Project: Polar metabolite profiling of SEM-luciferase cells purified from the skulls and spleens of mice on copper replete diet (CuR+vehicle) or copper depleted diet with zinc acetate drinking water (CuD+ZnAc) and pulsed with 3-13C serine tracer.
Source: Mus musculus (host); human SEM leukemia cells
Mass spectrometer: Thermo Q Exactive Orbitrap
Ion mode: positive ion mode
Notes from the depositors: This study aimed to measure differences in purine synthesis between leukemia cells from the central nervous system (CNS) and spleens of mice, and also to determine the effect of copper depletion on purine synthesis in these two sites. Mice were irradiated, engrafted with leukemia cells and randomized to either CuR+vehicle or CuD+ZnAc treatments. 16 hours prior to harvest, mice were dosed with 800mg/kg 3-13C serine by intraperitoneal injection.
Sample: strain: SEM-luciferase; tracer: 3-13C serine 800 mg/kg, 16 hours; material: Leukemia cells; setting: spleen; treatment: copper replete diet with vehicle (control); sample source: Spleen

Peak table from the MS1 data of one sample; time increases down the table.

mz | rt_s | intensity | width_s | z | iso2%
174.039 | 664 | 1.0e5 | 26 | - | -
142.049 | 664 | 8.8e4 | 20 | - | -
185.183 | 664 | 8.4e4 | 15 | - | -
425.985 | 666 | 6.5e5 | 13 | - | -
466.992 | 666 | 4.1e5 | 15 | 1 | -
302.232 | 666 | 3.0e5 | 331 | - | -
617.664 | 666 | 2.8e5 | 26 | - | -
823.398 | 666 | 2.2e5 | 21 | 3 | -
315.068 | 666 | 2.0e5 | 32 | - | -
433.014 | 666 | 1.1e5 | 13 | - | -
447.964 | 666 | 9.6e4 | 7 | - | -
160.096 | 666 | 9.4e4 | 37 | - | -
234.144 | 666 | 9.1e4 | 10 | - | -
420.296 | 666 | 8.5e4 | 12 | - | -
284.043 | 667 | 6.1e5 | 17 | - | -
112.050 | 667 | 4.1e5 | 24 | - | -
324.045 | 667 | 2.2e5 | 21 | - | -
142.947 | 667 | 1.9e5 | 30 | - | -
207.016 | 667 | 1.4e5 | 61 | - | -
560.093 | 667 | 1.4e5 | 28 | - | -
266.035 | 667 | 1.3e5 | 12 | - | -
126.127 | 667 | 1.1e5 | 7 | - | -
185.989 | 667 | 1.1e5 | 21 | - | -
330.250 | 667 | 9.3e4 | 12 | - | -
468.361 | 667 | 9.3e4 | 45 | - | -
208.059 | 667 | 8.9e4 | 14 | - | -
192.049 | 668 | 2.6e5 | 15 | - | -
234.072 | 668 | 9.5e4 | 17 | - | -
485.002 | 668 | 9.0e4 | 8 | - | -
618.040 | 669 | 9.4e5 | 36 | - | -
706.479 | 669 | 3.4e5 | 41 | - | -
198.036 | 669 | 1.7e5 | 32 | - | -
712.045 | 669 | 1.6e5 | 16 | - | -
191.163 | 669 | 1.1e5 | 64 | - | -
210.111 | 669 | 9.9e4 | 23 | - | -
188.127 | 669 | 9.5e4 | 26 | - | -
172.096 | 669 | 9.0e4 | 9 | - | -
403.063 | 669 | 8.8e4 | 28 | - | -
988.291 | 670 | 2.2e5 | 29 | - | -
249.066 | 670 | 1.5e5 | 12 | - | -
102.091 | 670 | 1.0e5 | 42 | - | -
261.029 | 670 | 8.5e4 | 9 | - | -
766.669 | 671 | 1.8e5 | 20 | - | -
706.765 | 671 | 1.7e5 | 20 | - | -
988.692 | 671 | 1.5e5 | 17 | - | -
290.089 | 671 | 1.1e5 | 12 | - | -
226.068 | 671 | 9.3e4 | 37 | - | -
419.059 | 674 | 1.5e5 | 101 | - | -
174.997 | 674 | 1.5e5 | 16 | - | -
291.073 | 674 | 1.4e5 | 10 | - | -
340.064 | 674 | 1.3e5 | 9 | - | -
277.190 | 674 | 1.0e5 | 43 | - | -
189.195 | 674 | 8.6e4 | 6 | - | -
645.097 | 675 | 1.0e5 | 15 | - | -
227.172 | 675 | 8.9e4 | 23 | - | -
295.143 | 675 | 8.7e4 | 5 | - | -
987.890 | 676 | 1.4e5 | 30 | - | -
150.112 | 676 | 1.0e5 | 58 | - | -
154.086 | 676 | 8.5e4 | 29 | - | -
124.112 | 676 | 8.4e4 | 7 | - | -
238.033 | 677 | 1.2e6 | 12 | 1 | -
255.003 | 677 | 1.2e5 | 9 | - | -
256.221 | 677 | 1.0e5 | 64 | - | -
155.081 | 677 | 8.9e4 | 12 | - | -
269.100 | 678 | 3.0e5 | 202 | - | -
870.280 | 678 | 1.3e5 | 15 | - | -
477.056 | 678 | 1.2e5 | 20 | - | -
358.351 | 678 | 1.0e5 | 13 | - | -
211.017 | 678 | 1.0e5 | 9 | - | -
120.044 | 678 | 8.4e4 | 27 | - | -
175.143 | 679 | 9.5e5 | 20 | - | -
830.646 | 679 | 1.5e5 | 12 | - | -
165.050 | 679 | 1.3e5 | 17 | - | -
160.180 | 679 | 1.2e5 | 58 | - | -
236.047 | 681 | 4.2e5 | 12 | - | -
182.077 | 681 | 3.9e5 | 21 | - | -
213.034 | 681 | 3.9e5 | 14 | - | -
207.107 | 681 | 2.2e5 | 15 | - | -
768.048 | 681 | 2.1e5 | 8 | - | -
766.899 | 681 | 1.8e5 | 7 | - | -
217.004 | 681 | 1.7e5 | 13 | - | -
198.112 | 681 | 1.0e5 | 43 | - | -
156.990 | 681 | 9.8e4 | 9 | - | -
420.296 | 681 | 8.5e4 | 27 | - | -
432.255 | 681 | 8.4e4 | 23 | - | -
141.050 | 682 | 3.3e5 | 20 | - | -
117.113 | 682 | 3.3e5 | 16 | - | -
165.067 | 682 | 2.9e5 | 17 | - | -
203.006 | 682 | 1.3e5 | 22 | - | -
165.018 | 682 | 8.8e4 | 21 | - | -
82.013 | 683 | 2.6e5 | 15 | - | -
254.055 | 683 | 1.2e5 | 8 | - | -
172.188 | 683 | 9.2e4 | 34 | - | -
210.183 | 683 | 9.1e4 | 9 | - | -
489.332 | 683 | 8.9e4 | 12 | - | -
176.147 | 684 | 1.1e5 | 13 | - | -
230.171 | 684 | 1.1e5 | 99 | - | -
175.071 | 684 | 9.7e4 | 13 | - | -
994.485 | 684 | 9.7e4 | 13 | - | -
221.146 | 685 | 1.9e5 | 15 | - | -
210.074 | 685 | 1.0e5 | 56 | - | -
185.183 | 685 | 9.5e4 | 15 | - | -
170.080 | 685 | 9.3e4 | 36 | - | -
590.055 | 686 | 9.0e5 | 14 | 1 | -
993.684 | 686 | 4.1e5 | 44 | - | -
993.283 | 686 | 2.7e5 | 45 | 1 | -
993.083 | 686 | 2.1e5 | 17 | - | -
358.081 | 686 | 1.3e5 | 19 | - | -
126.127 | 686 | 1.1e5 | 26 | - | -
320.095 | 686 | 8.8e4 | 6 | - | -
994.085 | 688 | 2.2e5 | 20 | - | -
204.146 | 688 | 1.2e5 | 14 | - | -
829.062 | 688 | 1.2e5 | 36 | - | -
368.297 | 688 | 1.1e5 | 51 | - | -
240.239 | 688 | 1.0e5 | 12 | - | -
363.037 | 688 | 8.5e4 | 15 | - | -
489.936 | 689 | 2.4e5 | 14 | - | -
830.559 | 689 | 1.7e5 | 42 | - | -
289.239 | 689 | 1.5e5 | 66 | - | -
168.989 | 689 | 1.1e5 | 10 | - | -
264.046 | 689 | 9.6e4 | 16 | - | -
277.094 | 690 | 5.7e5 | 12 | - | -
635.108 | 690 | 4.5e5 | 10 | 1 | -
409.055 | 690 | 2.8e5 | 20 | - | -
259.085 | 690 | 1.9e5 | 12 | - | -
467.968 | 690 | 1.9e5 | 13 | - | -
181.060 | 690 | 1.0e5 | 68 | - | -
140.070 | 690 | 9.0e4 | 9 | - | -
427.062 | 691 | 5.9e5 | 17 | - | -
616.129 | 691 | 5.4e5 | 13 | 1 | -
307.072 | 691 | 4.1e5 | 13 | 2 | -
433.014 | 691 | 3.0e5 | 17 | - | -
619.133 | 691 | 2.0e5 | 10 | - | -
264.064 | 691 | 8.7e4 | 7 | - | -
410.051 | 692 | 1.0e6 | 19 | 1 | -
322.063 | 692 | 2.9e5 | 15 | - | -
711.093 | 692 | 2.0e5 | 10 | - | -
270.051 | 692 | 8.2e4 | 7 | - | -
248.070 | 693 | 6.8e5 | 12 | - | -
993.483 | 693 | 3.8e5 | 57 | - | -
993.884 | 693 | 3.8e5 | 23 | - | -
312.027 | 693 | 1.6e5 | 12 | - | -
230.061 | 693 | 1.1e5 | 7 | - | -
766.668 | 695 | 1.7e5 | 13 | - | -
308.079 | 695 | 1.6e5 | 23 | - | -
164.920 | 695 | 1.1e5 | 7 | - | -
244.018 | 695 | 9.3e4 | 10 | - | -
505.039 | 696 | 3.1e5 | 15 | - | -
142.938 | 696 | 2.6e5 | 13 | - | -
386.143 | 696 | 8.5e4 | 27 | - | -
263.080 | 697 | 1.1e6 | 14 | 1 | -
621.786 | 697 | 3.3e5 | 31 | - | -
271.046 | 697 | 1.7e5 | 9 | - | -
188.127 | 697 | 1.2e5 | 44 | - | -
711.832 | 697 | 1.0e5 | 14 | - | -
285.060 | 697 | 9.2e4 | 7 | - | -
210.183 | 697 | 9.0e4 | 9 | - | -
195.076 | 697 | 8.7e4 | 20 | - | -
380.318 | 697 | 8.7e4 | 10 | - | -
411.091 | 697 | 8.3e4 | 12 | - | -
621.285 | 698 | 9.2e5 | 35 | - | -
245.071 | 698 | 5.1e5 | 13 | - | -
621.661 | 698 | 5.1e5 | 29 | - | -
215.079 | 698 | 4.7e5 | 12 | - | -
357.026 | 698 | 2.5e5 | 35 | - | -
710.761 | 698 | 2.1e5 | 36 | - | -
143.081 | 698 | 1.1e5 | 34 | - | -
189.195 | 698 | 9.7e4 | 24 | - | -
621.410 | 699 | 9.4e5 | 42 | - | -
827.892 | 699 | 8.7e5 | 22 | - | -
710.474 | 699 | 6.3e5 | 43 | - | -
621.034 | 699 | 4.3e5 | 14 | - | -
385.061 | 699 | 9.7e4 | 8 | - | -
106.086 | 699 | 9.5e4 | 13 | - | -
210.110 | 699 | 9.3e4 | 20 | - | -
710.331 | 700 | 9.8e5 | 38 | - | -
353.981 | 700 | 2.3e5 | 13 | - | -
324.203 | 700 | 1.6e5 | 80 | - | -
259.014 | 700 | 1.5e5 | 13 | - | -
442.074 | 700 | 1.2e5 | 10 | - | -
766.900 | 700 | 1.2e5 | 12 | - | -
167.081 | 700 | 1.2e5 | 58 | - | -
370.312 | 700 | 9.2e4 | 6 | - | -
766.746 | 702 | 1.1e5 | 12 | - | -
533.354 | 702 | 1.0e5 | 21 | - | -
294.106 | 702 | 9.0e4 | 9 | - | -
712.045 | 703 | 3.0e5 | 12 | - | -
823.732 | 703 | 1.2e5 | 8 | - | -
828.393 | 704 | 8.4e5 | 57 | - | -
621.160 | 704 | 6.8e5 | 38 | - | -
384.058 | 704 | 6.0e5 | 19 | - | -
709.615 | 704 | 5.7e5 | 43 | 1 | -
465.985 | 704 | 4.6e5 | 19 | - | -
506.994 | 704 | 2.8e5 | 12 | - | -
389.013 | 704 | 1.7e5 | 21 | - | -
235.052 | 704 | 1.6e5 | 15 | - | -
253.061 | 704 | 1.3e5 | 10 | - | -
330.993 | 704 | 1.3e5 | 8 | - | -
292.041 | 704 | 1.2e5 | 9 | - | -
712.474 | 704 | 1.2e5 | 23 | - | -
